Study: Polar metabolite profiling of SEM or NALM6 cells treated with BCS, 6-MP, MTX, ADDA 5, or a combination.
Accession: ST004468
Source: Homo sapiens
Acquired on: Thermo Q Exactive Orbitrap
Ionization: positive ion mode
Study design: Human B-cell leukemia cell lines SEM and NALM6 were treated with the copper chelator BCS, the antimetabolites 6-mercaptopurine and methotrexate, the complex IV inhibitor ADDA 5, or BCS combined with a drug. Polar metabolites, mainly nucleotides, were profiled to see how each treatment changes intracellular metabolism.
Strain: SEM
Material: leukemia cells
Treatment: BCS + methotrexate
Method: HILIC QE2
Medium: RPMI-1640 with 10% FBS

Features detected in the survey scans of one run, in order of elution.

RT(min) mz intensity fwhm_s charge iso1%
11.69 156.029 2.2e5 37 - -
11.69 252.993 2.1e5 21 - -
11.72 645.131 2.3e5 16 1 29
11.72 410.093 1.6e5 21 - -
11.72 474.085 1.5e5 22 - -
11.74 216.087 2.7e5 6 - -
11.74 246.001 2.2e5 21 - -
11.79 469.130 2.4e5 18 - -
11.81 537.038 2.5e5 30 - -
11.81 267.118 2.3e5 49 - -
11.81 437.105 1.7e5 22 - -
11.84 260.040 1.8e6 12 1 11
11.84 383.093 6.1e5 36 1 14
11.84 302.098 5.3e5 16 - -
11.84 386.080 4.8e5 10 - -
11.84 617.822 2.7e5 16 - -
11.84 434.092 2.0e5 22 - -
11.84 174.998 1.9e5 25 - -
11.84 405.075 1.6e5 21 - -
11.84 457.072 1.6e5 21 - -
11.86 740.009 3.1e5 13 1 31
11.86 344.108 2.9e5 15 - -
11.86 617.947 2.9e5 48 - -
11.86 268.066 1.7e5 21 - -
11.89 320.108 4.6e5 15 - -
11.89 598.000 3.5e5 22 1 26
11.89 172.024 3.0e5 37 - -
11.89 336.092 2.7e5 22 - -
11.89 238.038 2.5e5 10 - -
11.89 301.066 2.2e5 30 - -
11.89 706.226 1.9e5 12 - -
11.91 319.077 5.8e5 18 - -
11.91 220.093 4.0e5 15 - -
11.91 706.082 2.5e5 24 - -
11.91 233.027 2.2e5 13 - -
11.91 144.029 1.6e5 42 - -
11.94 443.051 5.5e5 12 1 23
11.94 240.050 5.0e5 15 - -
11.94 338.071 4.6e5 24 - -
11.94 165.051 3.6e5 13 - -
11.94 129.018 2.8e5 39 - -
11.94 618.072 2.7e5 43 - -
11.94 618.198 2.5e5 30 - -
11.94 124.024 1.8e5 12 - -
11.94 269.038 1.7e5 18 - -
11.96 244.045 7.6e5 13 - -
11.96 253.103 4.4e5 48 - -
11.96 613.158 4.4e5 16 1 25
11.96 82.014 3.3e5 16 - -
11.96 395.093 2.6e5 22 - -
11.96 323.046 2.6e5 12 - -
11.96 465.034 2.4e5 12 - -
11.96 226.035 2.2e5 12 - -
11.96 236.051 2.1e5 15 - -
11.96 705.939 1.7e5 43 - -
11.96 706.368 1.5e5 42 - -
11.99 195.025 1.1e6 13 1 10
11.99 164.067 1.0e6 15 1 10
11.99 289.066 2.4e5 31 - -
12.01 619.166 4.0e5 13 1 21
12.04 506.078 2.0e5 16 - -
12.04 590.089 1.7e5 13 - -
12.06 265.066 2.1e5 15 - -
12.06 124.043 1.8e5 16 - -
12.09 176.103 8.1e5 107 - -
12.09 388.048 4.2e5 18 1 11
12.09 454.097 2.4e5 15 - -
12.09 203.150 1.5e5 18 - -
12.11 126.055 1.4e6 34 - -
12.11 144.066 1.1e6 37 1 7
12.11 190.119 4.2e5 54 - -
12.11 115.039 2.2e5 34 - -
12.11 199.108 1.6e5 81 - -
12.16 263.087 3.6e5 13 - -
12.16 249.072 3.3e5 13 - -
12.16 245.077 2.7e5 12 - -
12.21 467.114 2.3e5 64 - -
12.24 506.960 2.5e5 36 - -
12.26 613.125 4.8e5 23 1 31
12.26 475.083 2.1e5 52 - -
12.29 506.944 1.3e6 15 1 23
12.29 502.002 1.1e6 15 1 13
12.29 547.972 8.9e5 15 1 24
12.29 444.031 6.9e5 27 1 13
12.29 386.080 2.6e5 17 - -
12.29 523.972 2.6e5 17 - -
12.31 320.108 3.7e5 15 - -
12.36 263.123 1.6e5 41 - -
12.39 307.077 1.4e6 14 1 11
12.39 320.061 7.7e5 15 1 13
12.39 384.077 4.1e5 35 1 15
12.39 310.008 1.7e5 15 - -
12.41 621.443 2.1e5 63 - -
12.41 176.995 2.1e5 17 - -
12.41 292.982 1.7e5 15 - -
12.44 337.135 2.8e5 26 - -
12.44 245.040 2.3e5 14 - -
12.51 363.067 1.4e6 14 1 13
12.51 606.084 2.5e5 15 - -
12.51 396.077 2.4e5 35 - -
12.54 362.082 7.7e5 14 1 17
12.54 621.568 2.0e5 36 - -
12.54 341.003 1.6e5 21 - -
12.56 322.992 4.9e5 24 1 8
12.56 621.318 2.3e5 29 - -
12.61 483.992 1.4e6 18 1 10
12.61 505.960 6.4e5 17 - -
12.61 461.103 5.5e5 17 1 16
12.61 378.066 1.9e5 33 - -
12.66 337.076 2.1e5 104 - -
12.66 383.022 1.9e5 18 - -
12.69 361.040 5.0e5 19 1 16
12.69 621.192 2.0e5 33 2 63
12.69 493.094 1.5e5 47 - -
12.71 319.066 4.5e5 99 - -
12.71 993.907 1.6e5 32 - -
12.74 709.934 5.7e5 35 - -
12.74 710.220 3.6e5 54 - -
12.74 710.363 2.8e5 24 - -
12.74 507.110 1.8e5 39 - -
12.74 344.060 1.8e5 32 - -
12.74 710.506 1.8e5 38 - -
12.74 369.249 1.6e5 26 - -
12.76 148.061 1.6e6 15 1 5
12.76 633.160 1.4e6 10 1 24
12.76 344.049 8.0e5 13 1 18
12.76 289.066 5.7e5 13 1 9
12.76 288.082 5.2e5 13 1 11
12.76 159.040 5.1e5 12 - -
12.76 245.077 4.1e5 13 - -
12.76 709.790 3.9e5 47 - -
12.76 611.178 3.9e5 10 1 24
12.76 136.039 3.1e5 13 - -
12.76 827.922 2.6e5 19 3 119
12.76 248.040 2.5e5 15 - -
12.76 185.056 2.4e5 15 - -
12.76 709.647 2.1e5 21 1 45
12.76 993.506 2.1e5 22 - -
12.76 88.039 2.1e5 13 - -
12.76 189.160 1.9e5 19 - -
12.76 993.707 1.6e5 51 - -
12.76 448.024 1.5e5 13 - -
12.79 828.089 3.2e5 24 - -
12.79 350.057 1.7e5 13 - -
12.81 403.061 5.6e5 15 1 16
12.81 710.077 5.0e5 50 - -
12.81 828.423 2.2e5 25 - -
12.81 398.092 2.2e5 107 - -
12.81 706.225 1.5e5 15 - -
12.84 392.082 2.2e5 18 - -
12.86 243.965 3.3e5 19 - -
12.86 425.043 2.1e5 15 - -
12.89 480.098 3.9e5 21 1 18
12.89 485.053 2.4e5 17 - -
12.91 424.101 5.9e5 12 1 17
12.91 402.087 5.2e5 17 1 12
12.91 407.043 4.8e5 15 1 13
12.91 359.058 2.9e5 63 - -
12.91 463.071 2.2e5 20 - -
12.94 333.093 6.5e5 15 1 15
12.94 321.045 1.9e5 27 - -
13.01 334.077 8.4e5 14 1 12
13.06 377.082 1.8e5 20 - -
13.06 301.055 1.8e5 20 - -
13.09 116.071 4.1e5 21 - -
13.09 406.059 2.1e5 39 - -
13.11 133.097 5.4e5 20 1 6
13.24 339.055 1.7e5 15 - -
13.29 545.965 6.8e5 18 1 26
13.29 586.994 3.3e5 17 1 28
13.29 563.977 2.2e5 18 1 26
13.29 230.114 1.9e5 43 - -
13.32 482.114 3.8e5 15 1 17
13.32 327.034 2.8e5 17 1 12
13.32 278.134 2.7e5 30 - -
13.32 386.071 2.5e5 17 1 18
13.32 171.029 2.3e5 15 - -
13.32 358.076 1.9e5 17 - -
13.32 153.018 1.8e5 17 - -
13.32 405.009 1.6e5 17 - -
13.32 152.057 1.6e5 86 - -
13.34 408.113 1.7e6 17 1 16
13.34 345.045 1.4e6 17 1 12
13.34 380.082 7.5e5 17 1 14
13.34 401.011 4.6e5 18 1 16
13.34 317.050 3.2e5 15 - -
13.37 377.119 1.6e5 12 - -
13.42 144.102 2.2e5 23 - -
13.42 369.054 2.1e5 15 - -
13.44 347.072 7.9e5 15 1 12
13.44 286.055 1.6e5 18 - -
13.49 161.129 3.0e5 21 - -
13.49 520.105 2.6e5 26 1 25
13.55 366.066 9.0e5 18 1 14
13.55 331.029 2.6e5 15 1 15
13.57 371.022 5.5e5 17 1 15
13.62 188.176 3.0e5 133 - -
13.75 301.055 1.9e5 15 - -
13.90 474.085 1.9e5 60 - -
14.01 347.072 4.0e5 14 1 15
